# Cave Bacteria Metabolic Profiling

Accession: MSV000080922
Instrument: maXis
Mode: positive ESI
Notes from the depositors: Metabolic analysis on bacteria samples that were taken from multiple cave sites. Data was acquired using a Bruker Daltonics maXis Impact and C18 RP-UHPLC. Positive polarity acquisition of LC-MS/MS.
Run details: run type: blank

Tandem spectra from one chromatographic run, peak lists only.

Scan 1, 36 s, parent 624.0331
[
[393.969, 5]
[455.987, 4]
[475.993, 5]
[477.991, 7]
[540.004, 13]
[622.029, 100]
]

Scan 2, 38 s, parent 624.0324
[
[393.970, 4]
[475.994, 5]
[477.987, 6]
[540.005, 15]
[558.014, 5]
[622.029, 100]
]

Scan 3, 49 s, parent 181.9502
[
[97.969, 100]
[98.970, 17]
[100.930, 16]
[109.029, 12]
[111.041, 13]
[113.964, 28]
[116.970, 10]
[118.942, 23]
[128.961, 12]
[136.950, 15]
[139.963, 11]
[140.959, 11]
[167.075, 11]
[171.030, 10]
]

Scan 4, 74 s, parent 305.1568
[
[137.073, 11]
[144.966, 12]
[153.063, 12]
[166.931, 13]
[172.193, 13]
[172.863, 13]
[180.888, 13]
[192.864, 13]
[200.035, 12]
[203.934, 12]
[214.965, 16]
[271.097, 11]
[271.972, 12]
[305.156, 100]
]

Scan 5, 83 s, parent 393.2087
[
[110.073, 8]
[149.022, 10]
[154.095, 9]
[285.086, 11]
[307.138, 13]
[309.146, 8]
[311.168, 15]
[313.207, 11]
[318.999, 9]
[325.150, 10]
[329.176, 10]
[347.191, 9]
[375.308, 8]
[393.210, 100]
]

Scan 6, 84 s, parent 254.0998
[
[98.975, 11]
[101.060, 14]
[112.075, 18]
[113.078, 11]
[113.963, 17]
[125.025, 10]
[136.062, 14]
[138.030, 11]
[139.986, 11]
[159.049, 11]
[171.032, 12]
[172.097, 100]
[205.015, 12]
[227.099, 11]
]

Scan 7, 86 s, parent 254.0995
[
[110.073, 12]
[117.074, 10]
[120.052, 10]
[122.069, 10]
[128.897, 9]
[134.071, 9]
[136.929, 10]
[151.006, 10]
[167.144, 9]
[170.912, 10]
[172.096, 100]
[182.009, 11]
[193.931, 9]
[215.149, 10]
]

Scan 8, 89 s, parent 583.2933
[
[172.096, 12]
[197.130, 7]
[201.128, 6]
[227.096, 6]
[227.851, 6]
[313.210, 7]
[366.138, 6]
[391.200, 6]
[452.802, 8]
[476.734, 6]
[492.116, 5]
[525.287, 11]
[558.016, 6]
[583.292, 100]
]

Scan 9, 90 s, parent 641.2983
[
[130.065, 16]
[171.035, 14]
[172.095, 15]
[183.175, 15]
[257.831, 15]
[331.213, 15]
[332.053, 17]
[345.208, 15]
[448.123, 15]
[448.208, 15]
[492.359, 16]
[532.011, 15]
[583.301, 23]
[641.302, 100]
]

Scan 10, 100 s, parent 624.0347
[
[475.993, 4]
[477.990, 6]
[540.006, 17]
[558.014, 5]
[622.029, 100]
]

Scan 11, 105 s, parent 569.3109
[
[145.107, 9]
[159.140, 10]
[168.141, 10]
[346.423, 9]
[351.201, 11]
[372.978, 9]
[393.980, 9]
[399.861, 9]
[438.248, 10]
[464.740, 9]
[486.931, 12]
[503.916, 9]
[567.299, 9]
[569.313, 100]
]

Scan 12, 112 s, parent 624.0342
[
[393.969, 6]
[477.991, 6]
[540.007, 17]
[622.030, 100]
]

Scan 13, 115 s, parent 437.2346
[
[97.969, 14]
[144.101, 14]
[154.940, 13]
[158.984, 12]
[206.117, 14]
[228.942, 14]
[238.108, 11]
[240.091, 12]
[250.046, 13]
[308.856, 11]
[321.140, 12]
[321.964, 12]
[340.085, 12]
[437.236, 100]
]

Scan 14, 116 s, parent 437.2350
[
[130.083, 13]
[151.060, 13]
[153.023, 14]
[227.920, 13]
[247.105, 14]
[263.151, 12]
[282.125, 13]
[308.996, 12]
[321.105, 13]
[323.796, 12]
[335.147, 13]
[401.035, 12]
[433.504, 14]
[437.237, 100]
]

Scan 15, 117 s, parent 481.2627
[
[136.934, 7]
[198.971, 7]
[221.079, 7]
[229.044, 7]
[235.000, 7]
[237.891, 7]
[240.021, 8]
[243.033, 7]
[263.144, 7]
[393.132, 7]
[397.246, 7]
[454.915, 8]
[477.993, 7]
[481.259, 100]
]

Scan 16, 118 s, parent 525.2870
[
[55.949, 9]
[120.081, 8]
[162.995, 9]
[254.101, 12]
[263.115, 9]
[266.249, 8]
[332.162, 11]
[335.154, 9]
[349.010, 10]
[389.146, 8]
[391.113, 10]
[478.828, 9]
[521.219, 9]
[525.286, 100]
]

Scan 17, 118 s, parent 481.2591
[
[172.095, 15]
[172.115, 7]
[173.014, 6]
[220.996, 6]
[237.144, 7]
[246.035, 7]
[252.131, 9]
[254.101, 14]
[267.150, 7]
[274.920, 7]
[329.169, 6]
[349.281, 7]
[435.220, 7]
[481.260, 100]
]

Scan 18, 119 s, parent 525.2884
[
[174.087, 9]
[193.107, 7]
[207.128, 8]
[211.063, 7]
[257.115, 7]
[297.226, 7]
[305.071, 7]
[307.105, 7]
[334.172, 7]
[342.225, 7]
[365.955, 8]
[369.993, 9]
[373.100, 12]
[525.285, 100]
]

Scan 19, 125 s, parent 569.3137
[
[165.067, 14]
[186.109, 12]
[189.016, 16]
[200.058, 14]
[279.129, 13]
[287.166, 13]
[317.112, 14]
[355.237, 13]
[405.998, 19]
[419.844, 12]
[499.153, 13]
[507.438, 13]
[563.736, 12]
[569.315, 100]
]

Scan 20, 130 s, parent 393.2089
[
[128.066, 16]
[133.977, 12]
[136.987, 15]
[143.082, 12]
[191.019, 12]
[194.064, 11]
[197.829, 13]
[223.094, 13]
[249.113, 12]
[298.029, 14]
[312.342, 12]
[313.109, 18]
[327.158, 14]
[393.211, 100]
]

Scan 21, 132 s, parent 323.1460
[
[92.932, 6]
[152.994, 10]
[153.979, 11]
[177.058, 7]
[197.986, 7]
[227.983, 8]
[243.029, 7]
[246.001, 9]
[251.125, 22]
[260.012, 26]
[278.022, 15]
[290.024, 13]
[308.032, 20]
[323.145, 100]
]

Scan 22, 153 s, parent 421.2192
[
[116.072, 11]
[135.114, 10]
[149.025, 11]
[186.106, 11]
[221.060, 11]
[234.126, 10]
[235.983, 12]
[254.104, 14]
[279.188, 10]
[282.122, 10]
[363.806, 11]
[419.222, 13]
[419.307, 19]
[421.219, 100]
]

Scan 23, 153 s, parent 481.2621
[
[122.841, 11]
[149.020, 8]
[172.096, 7]
[186.114, 7]
[211.147, 10]
[213.009, 8]
[213.929, 9]
[295.123, 7]
[307.151, 8]
[343.217, 16]
[435.137, 9]
[435.244, 7]
[461.435, 8]
[481.261, 100]
]

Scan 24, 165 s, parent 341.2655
[
[95.084, 11]
[114.065, 13]
[135.116, 10]
[150.133, 9]
[153.033, 11]
[153.130, 13]
[249.094, 11]
[251.232, 12]
[268.195, 9]
[275.240, 9]
[299.272, 9]
[316.204, 9]
[339.305, 14]
[341.265, 100]
]

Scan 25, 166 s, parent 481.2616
[
[101.060, 7]
[120.966, 7]
[172.095, 11]
[207.068, 7]
[249.094, 7]
[254.110, 7]
[343.224, 9]
[376.113, 8]
[401.795, 9]
[426.772, 9]
[433.359, 7]
[441.307, 10]
[479.388, 8]
[481.262, 100]
]

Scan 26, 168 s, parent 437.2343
[
[110.032, 8]
[133.026, 8]
[144.988, 7]
[147.116, 7]
[172.099, 13]
[174.071, 7]
[180.121, 8]
[184.023, 7]
[186.111, 7]
[214.170, 7]
[422.234, 7]
[435.272, 8]
[435.310, 13]
[437.236, 100]
]

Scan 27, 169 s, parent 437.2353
[
[137.062, 8]
[147.143, 8]
[159.115, 8]
[165.166, 8]
[179.032, 8]
[184.888, 12]
[185.117, 8]
[201.133, 8]
[313.231, 8]
[322.723, 8]
[390.268, 8]
[435.271, 9]
[435.340, 9]
[437.234, 100]
]

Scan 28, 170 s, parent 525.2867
[
[184.889, 12]
[185.889, 7]
[215.024, 9]
[217.072, 8]
[275.124, 8]
[301.142, 16]
[307.220, 8]
[325.215, 9]
[435.273, 9]
[444.176, 11]
[482.729, 8]
[522.599, 10]
[523.331, 8]
[525.287, 100]
]

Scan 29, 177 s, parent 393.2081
[
[107.082, 10]
[131.084, 12]
[134.093, 31]
[172.096, 14]
[184.882, 16]
[186.084, 12]
[186.111, 11]
[187.018, 11]
[215.178, 11]
[221.221, 13]
[328.160, 10]
[333.315, 11]
[391.280, 14]
[393.210, 100]
]

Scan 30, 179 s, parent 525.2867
[
[137.136, 11]
[159.042, 10]
[162.999, 11]
[177.161, 12]
[184.888, 15]
[203.179, 11]
[209.153, 11]
[217.080, 10]
[308.203, 10]
[344.789, 13]
[370.272, 11]
[521.686, 11]
[523.285, 13]
[525.287, 100]
]

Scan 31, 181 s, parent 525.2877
[
[57.037, 9]
[173.092, 8]
[184.886, 23]
[185.074, 10]
[185.886, 8]
[209.138, 8]
[238.231, 8]
[252.871, 10]
[387.246, 11]
[472.325, 11]
[477.103, 9]
[523.276, 10]
[523.463, 8]
[525.287, 100]
]

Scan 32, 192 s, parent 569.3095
[
[123.118, 10]
[153.099, 12]
[158.974, 11]
[163.154, 9]
[163.899, 11]
[184.888, 11]
[227.068, 11]
[236.207, 10]
[243.854, 10]
[362.756, 9]
[364.253, 12]
[545.116, 10]
[567.301, 10]
[569.310, 100]
]

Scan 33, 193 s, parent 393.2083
[
[99.080, 11]
[123.079, 10]
[149.022, 16]
[165.120, 11]
[171.001, 15]
[184.888, 17]
[184.980, 16]
[199.025, 10]
[287.179, 13]
[325.160, 10]
[331.173, 10]
[391.192, 10]
[391.319, 19]
[393.209, 100]
]

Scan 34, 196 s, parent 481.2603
[
[120.991, 5]
[138.908, 6]
[148.981, 6]
[158.962, 5]
[172.096, 5]
[178.986, 5]
[180.911, 5]
[184.891, 12]
[239.106, 5]
[254.107, 5]
[299.190, 5]
[461.427, 6]
[479.243, 7]
[481.260, 100]
]

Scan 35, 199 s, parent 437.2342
[
[161.008, 8]
[184.886, 14]
[185.886, 8]
[186.893, 8]
[200.029, 9]
[201.031, 10]
[285.078, 7]
[287.125, 8]
[343.812, 7]
[352.184, 8]
[369.698, 7]
[394.232, 8]
[411.838, 8]
[437.235, 100]
]

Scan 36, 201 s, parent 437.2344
[
[114.944, 7]
[119.085, 6]
[139.141, 7]
[172.101, 11]
[184.886, 28]
[206.994, 7]
[228.277, 7]
[250.105, 7]
[278.040, 6]
[313.167, 6]
[322.252, 6]
[399.793, 7]
[433.392, 8]
[437.235, 100]
]

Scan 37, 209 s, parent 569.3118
[
[156.950, 10]
[158.964, 9]
[169.093, 9]
[184.890, 9]
[209.127, 9]
[212.968, 8]
[263.938, 10]
[311.149, 9]
[346.781, 9]
[387.078, 8]
[427.289, 9]
[433.256, 9]
[447.488, 10]
[569.311, 100]
]

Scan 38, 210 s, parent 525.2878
[
[159.037, 11]
[184.884, 7]
[190.053, 6]
[240.076, 6]
[249.160, 6]
[268.110, 5]
[306.137, 5]
[344.048, 7]
[359.236, 6]
[384.844, 6]
[389.962, 5]
[482.280, 6]
[523.458, 6]
[525.287, 100]
]

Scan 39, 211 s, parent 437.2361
[
[124.978, 7]
[148.983, 8]
[167.078, 9]
[169.121, 8]
[173.100, 7]
[174.989, 8]
[175.025, 8]
[184.888, 17]
[202.115, 8]
[210.890, 8]
[334.888, 7]
[355.213, 9]
[393.181, 8]
[437.234, 100]
]

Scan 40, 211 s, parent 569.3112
[
[158.968, 9]
[184.888, 12]
[212.090, 9]
[249.122, 9]
[291.151, 9]
[292.863, 9]
[337.651, 9]
[369.848, 9]
[416.750, 10]
[420.736, 9]
[429.342, 8]
[455.127, 8]
[567.247, 8]
[569.312, 100]
]

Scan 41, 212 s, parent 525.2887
[
[162.148, 10]
[170.113, 10]
[172.097, 8]
[214.115, 8]
[234.939, 10]
[252.715, 9]
[255.872, 9]
[258.247, 11]
[292.132, 9]
[314.880, 10]
[316.823, 11]
[433.273, 9]
[478.141, 10]
[525.287, 100]
]

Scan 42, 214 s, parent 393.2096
[
[115.967, 12]
[132.992, 11]
[149.024, 10]
[174.985, 10]
[184.898, 9]
[188.091, 11]
[195.018, 10]
[204.042, 9]
[217.057, 9]
[246.029, 9]
[295.744, 10]
[309.958, 11]
[327.149, 11]
[393.209, 100]
]

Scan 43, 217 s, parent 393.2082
[
[96.935, 8]
[116.973, 13]
[128.098, 8]
[134.097, 8]
[137.968, 7]
[159.027, 7]
[174.993, 8]
[189.006, 12]
[213.865, 8]
[226.883, 7]
[233.913, 7]
[254.935, 7]
[296.994, 10]
[393.207, 100]
]

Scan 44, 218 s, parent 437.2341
[
[149.941, 9]
[156.978, 8]
[159.082, 8]
[176.987, 9]
[201.040, 8]
[213.052, 8]
[248.098, 9]
[249.154, 8]
[254.101, 8]
[262.104, 10]
[327.163, 9]
[390.206, 9]
[414.987, 8]
[437.236, 100]
]

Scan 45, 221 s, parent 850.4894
[
[176.891, 10]
[240.862, 10]
[243.226, 17]
[243.253, 10]
[254.095, 10]
[280.891, 12]
[299.257, 100]
[300.262, 19]
[301.201, 10]
[312.869, 10]
[363.241, 11]
[463.550, 12]
[596.946, 10]
[765.743, 10]
]

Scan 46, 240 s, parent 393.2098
[
[116.984, 16]
[151.022, 18]
[174.987, 24]
[212.863, 17]
[214.923, 17]
[230.895, 13]
[265.092, 19]
[291.857, 13]
[311.165, 21]
[327.163, 29]
[327.199, 24]
[331.217, 17]
[347.190, 16]
[393.205, 100]
]

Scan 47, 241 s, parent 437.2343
[
[158.093, 15]
[160.061, 15]
[172.096, 17]
[176.952, 14]
[211.031, 13]
[214.911, 23]
[230.928, 15]
[246.809, 14]
[248.179, 16]
[269.062, 15]
[340.855, 18]
[341.817, 15]
[368.862, 14]
[437.235, 100]
]

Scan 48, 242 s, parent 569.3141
[
[211.971, 9]
[214.919, 13]
[255.058, 9]
[307.203, 8]
[333.239, 8]
[378.027, 8]
[389.809, 9]
[390.932, 9]
[420.109, 9]
[443.159, 9]
[462.369, 9]
[463.793, 9]
[501.286, 8]
[569.316, 100]
]

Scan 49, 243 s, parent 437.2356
[
[116.992, 9]
[193.024, 10]
[212.976, 10]
[214.914, 11]
[216.950, 12]
[232.927, 10]
[307.276, 9]
[326.966, 9]
[338.196, 9]
[341.238, 9]
[358.401, 9]
[384.790, 9]
[433.136, 14]
[437.235, 100]
]

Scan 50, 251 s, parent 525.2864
[
[199.948, 11]
[214.919, 31]
[227.941, 15]
[232.930, 22]
[248.900, 13]
[250.932, 18]
[312.887, 11]
[382.298, 13]
[394.920, 11]
[398.138, 11]
[441.127, 20]
[459.136, 15]
[461.203, 11]
[525.288, 100]
]

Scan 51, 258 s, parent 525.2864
[
[232.928, 16]
[234.890, 10]
[276.934, 10]
[333.130, 10]
[370.800, 11]
[383.123, 11]
[398.876, 11]
[420.903, 11]
[421.311, 10]
[433.711, 12]
[441.118, 14]
[470.754, 10]
[518.264, 11]
[525.285, 100]
]

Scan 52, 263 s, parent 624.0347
[
[455.985, 4]
[477.989, 4]
[540.007, 11]
[558.016, 4]
[622.030, 100]
]

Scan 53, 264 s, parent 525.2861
[
[100.073, 10]
[201.116, 10]
[204.888, 11]
[213.087, 11]
[266.905, 11]
[306.917, 10]
[342.379, 11]
[356.917, 11]
[385.757, 10]
[394.738, 12]
[403.877, 11]
[413.837, 10]
[419.274, 12]
[525.285, 100]
]

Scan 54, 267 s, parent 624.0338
[
[477.987, 7]
[540.005, 12]
[558.016, 4]
[622.029, 100]
]

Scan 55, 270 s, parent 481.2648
[
[204.883, 15]
[244.877, 16]
[249.904, 15]
[252.825, 14]
[254.094, 27]
[254.900, 15]
[257.866, 17]
[265.921, 16]
[332.227, 14]
[355.861, 14]
[370.708, 17]
[375.901, 15]
[434.382, 16]
[481.263, 100]
]

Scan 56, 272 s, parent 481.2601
[
[179.010, 10]
[182.973, 9]
[192.114, 10]
[197.125, 9]
[238.081, 10]
[239.110, 11]
[263.867, 10]
[302.057, 9]
[343.952, 10]
[396.970, 16]
[410.806, 9]
[447.917, 10]
[457.990, 11]
[481.261, 100]
]

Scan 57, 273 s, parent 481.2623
[
[110.067, 23]
[202.868, 17]
[248.898, 22]
[254.100, 18]
[281.178, 17]
[296.209, 19]
[308.867, 18]
[366.845, 16]
[372.801, 21]
[397.321, 18]
[419.994, 17]
[435.165, 23]
[468.153, 17]
[481.262, 100]
]

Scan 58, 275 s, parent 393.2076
[
[97.029, 17]
[143.001, 16]
[165.040, 16]
[257.101, 22]
[285.093, 24]
[309.154, 17]
[311.168, 36]
[325.160, 24]
[327.161, 32]
[329.078, 34]
[329.176, 21]
[330.179, 17]
[347.193, 33]
[393.209, 100]
]

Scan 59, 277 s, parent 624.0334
[
[393.970, 5]
[455.986, 4]
[477.989, 5]
[540.007, 14]
[558.014, 6]
[622.029, 100]
[624.028, 4]
]

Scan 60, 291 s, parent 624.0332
[
[477.986, 7]
[540.006, 12]
[558.016, 5]
[622.029, 100]
]

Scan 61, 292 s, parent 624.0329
[
[455.987, 5]
[477.988, 8]
[540.005, 13]
[558.016, 4]
[622.029, 100]
]

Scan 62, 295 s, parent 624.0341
[
[477.989, 7]
[540.007, 12]
[558.017, 5]
[622.028, 100]
]

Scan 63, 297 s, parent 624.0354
[
[393.971, 6]
[413.975, 5]
[455.986, 5]
[475.991, 6]
[477.987, 5]
[540.004, 13]
[622.029, 100]
]

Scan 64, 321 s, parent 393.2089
[
[149.022, 5]
[158.088, 4]
[223.016, 5]
[267.164, 4]
[309.148, 5]
[322.859, 5]
[327.162, 8]
[329.075, 9]
[329.181, 6]
[329.995, 5]
[347.185, 13]
[374.196, 5]
[376.846, 4]
[393.209, 100]
]

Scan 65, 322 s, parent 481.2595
[
[120.087, 8]
[172.095, 16]
[176.123, 8]
[201.042, 8]
[212.093, 8]
[241.000, 8]
[244.031, 9]
[285.165, 8]
[352.968, 11]
[434.763, 9]
[458.816, 8]
[459.714, 8]
[479.711, 8]
[481.262, 100]
]

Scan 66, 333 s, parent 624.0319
[
[393.970, 4]
[455.986, 5]
[475.994, 5]
[477.993, 4]
[540.004, 15]
[558.019, 4]
[622.029, 100]
]

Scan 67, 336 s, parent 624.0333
[
[393.970, 6]
[475.995, 5]
[477.988, 9]
[540.004, 17]
[558.017, 5]
[622.028, 100]
[624.035, 4]
]

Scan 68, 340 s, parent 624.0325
[
[393.971, 5]
[475.992, 5]
[477.991, 9]
[540.005, 14]
[622.029, 100]
]

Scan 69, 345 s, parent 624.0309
[
[393.973, 5]
[477.988, 9]
[540.004, 12]
[622.029, 100]
]

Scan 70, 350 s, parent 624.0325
[
[455.989, 5]
[475.994, 5]
[477.987, 6]
[540.007, 15]
[558.014, 6]
[622.029, 100]
]

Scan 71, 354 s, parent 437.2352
[
[130.103, 11]
[140.075, 12]
[146.129, 11]
[150.094, 10]
[167.067, 11]
[182.981, 15]
[213.014, 13]
[240.113, 11]
[242.079, 14]
[265.048, 11]
[288.069, 11]
[301.143, 11]
[341.104, 13]
[437.234, 100]
]

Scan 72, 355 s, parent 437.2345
[
[110.071, 10]
[112.091, 9]
[114.950, 18]
[130.086, 10]
[172.103, 14]
[179.061, 10]
[212.091, 17]
[217.049, 10]
[279.006, 9]
[292.996, 10]
[321.932, 9]
[326.007, 9]
[402.178, 9]
[437.235, 100]
]

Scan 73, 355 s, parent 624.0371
[
[477.988, 8]
[540.006, 13]
[558.015, 4]
[622.028, 100]
]

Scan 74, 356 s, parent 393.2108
[
[116.979, 9]
[179.040, 11]
[181.993, 9]
[223.970, 10]
[227.066, 14]
[229.978, 12]
[258.969, 9]
[271.110, 12]
[281.103, 14]
[301.271, 10]
[307.135, 10]
[313.168, 10]
[353.982, 10]
[393.210, 100]
]

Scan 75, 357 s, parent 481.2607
[
[114.104, 7]
[172.097, 11]
[187.113, 7]
[197.893, 8]
[203.120, 7]
[244.902, 7]
[281.002, 8]
[293.067, 7]
[303.071, 7]
[375.994, 7]
[405.818, 7]
[408.337, 8]
[438.735, 7]
[481.260, 100]
]

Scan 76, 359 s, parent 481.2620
[
[150.067, 9]
[200.018, 9]
[210.893, 9]
[211.150, 8]
[213.148, 8]
[247.960, 8]
[249.160, 8]
[268.117, 8]
[317.007, 9]
[399.035, 8]
[420.272, 9]
[443.260, 10]
[463.297, 10]
[481.261, 100]
]

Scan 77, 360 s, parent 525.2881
[
[132.080, 7]
[193.027, 6]
[195.104, 6]
[233.108, 7]
[239.067, 7]
[323.109, 7]
[323.989, 8]
[359.255, 6]
[382.030, 7]
[386.269, 8]
[439.397, 9]
[439.947, 6]
[490.116, 6]
[525.289, 100]
]

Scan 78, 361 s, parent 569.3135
[
[90.987, 11]
[129.105, 10]
[164.993, 10]
[203.074, 10]
[231.088, 9]
[252.898, 9]
[259.103, 10]
[314.838, 10]
[319.044, 12]
[389.150, 10]
[444.541, 11]
[445.059, 10]
[467.023, 12]
[569.314, 100]
]

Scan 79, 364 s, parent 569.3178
[
[164.919, 12]
[172.095, 24]
[269.143, 11]
[279.049, 11]
[295.194, 10]
[306.120, 10]
[316.823, 11]
[319.099, 11]
[332.212, 10]
[342.232, 10]
[395.868, 12]
[490.076, 12]
[526.993, 10]
[569.314, 100]
]

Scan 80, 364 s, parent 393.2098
[
[128.999, 15]
[145.019, 14]
[149.024, 14]
[158.992, 14]
[172.099, 17]
[189.927, 15]
[214.092, 15]
[240.091, 14]
[309.150, 20]
[319.170, 15]
[327.180, 15]
[330.013, 16]
[350.169, 15]
[393.210, 100]
]

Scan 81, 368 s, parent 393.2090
[
[97.991, 11]
[149.019, 16]
[156.980, 11]
[191.052, 11]
[199.024, 10]
[199.128, 10]
[200.972, 11]
[200.998, 10]
[235.063, 12]
[325.189, 11]
[332.097, 11]
[354.984, 10]
[391.211, 12]
[393.208, 100]
]

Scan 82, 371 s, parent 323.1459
[
[98.985, 12]
[147.118, 12]
[172.100, 16]
[215.018, 15]
[228.061, 12]
[230.003, 13]
[245.992, 16]
[251.123, 27]
[260.008, 18]
[278.022, 50]
[290.027, 18]
[308.033, 45]
[308.088, 13]
[323.144, 100]
]

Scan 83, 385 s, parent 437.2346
[
[128.958, 10]
[158.088, 9]
[212.089, 11]
[230.041, 9]
[233.114, 9]
[240.082, 17]
[269.182, 9]
[284.209, 10]
[288.083, 12]
[293.155, 9]
[297.168, 9]
[301.212, 13]
[317.205, 9]
[437.235, 100]
]

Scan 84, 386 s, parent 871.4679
[
[128.956, 12]
[148.981, 12]
[172.097, 12]
[256.958, 15]
[274.969, 38]
[299.256, 54]
[349.000, 16]
[401.210, 14]
[460.951, 11]
[555.215, 19]
[573.221, 100]
[574.220, 38]
[853.479, 18]
[871.473, 37]
]

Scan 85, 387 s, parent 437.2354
[
[159.120, 15]
[172.099, 16]
[212.087, 8]
[213.104, 8]
[243.935, 9]
[266.908, 10]
[277.179, 10]
[303.192, 9]
[315.191, 8]
[336.071, 9]
[345.199, 12]
[391.357, 9]
[399.217, 8]
[437.236, 100]
]

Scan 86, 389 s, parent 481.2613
[
[146.028, 7]
[159.004, 8]
[161.129, 9]
[172.113, 8]
[212.006, 8]
[239.085, 7]
[241.072, 7]
[254.106, 11]
[269.206, 9]
[341.214, 8]
[346.667, 8]
[434.390, 7]
[440.076, 7]
[481.265, 100]
]

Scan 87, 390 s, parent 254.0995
[
[95.082, 12]
[101.057, 20]
[105.066, 11]
[109.099, 10]
[120.078, 10]
[135.086, 10]
[149.134, 10]
[168.071, 13]
[172.095, 100]
[173.103, 12]
[186.114, 10]
[198.125, 10]
[203.877, 11]
[228.890, 12]
]

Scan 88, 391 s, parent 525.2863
[
[128.064, 6]
[160.981, 8]
[172.096, 9]
[184.893, 6]
[188.159, 7]
[279.035, 7]
[281.841, 6]
[307.209, 6]
[351.189, 6]
[382.120, 6]
[397.048, 7]
[412.985, 6]
[522.598, 10]
[525.288, 100]
]

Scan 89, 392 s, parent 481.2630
[
[99.086, 7]
[107.965, 8]
[169.106, 7]
[172.090, 8]
[172.906, 8]
[184.898, 8]
[235.954, 7]
[278.030, 7]
[290.100, 7]
[312.996, 8]
[327.303, 10]
[421.234, 8]
[439.322, 7]
[481.263, 100]
]

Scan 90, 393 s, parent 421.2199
[
[106.083, 16]
[135.079, 13]
[181.998, 14]
[184.892, 16]
[186.116, 17]
[186.884, 13]
[193.043, 15]
[207.168, 13]
[235.121, 14]
[293.837, 14]
[307.164, 13]
[380.167, 14]
[385.230, 13]
[421.222, 100]
]

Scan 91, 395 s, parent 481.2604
[
[109.068, 6]
[137.134, 6]
[147.034, 6]
[172.095, 11]
[227.182, 6]
[261.930, 6]
[301.139, 13]
[315.187, 6]
[323.145, 7]
[339.271, 8]
[343.222, 12]
[371.976, 6]
[435.260, 6]
[481.262, 100]
]
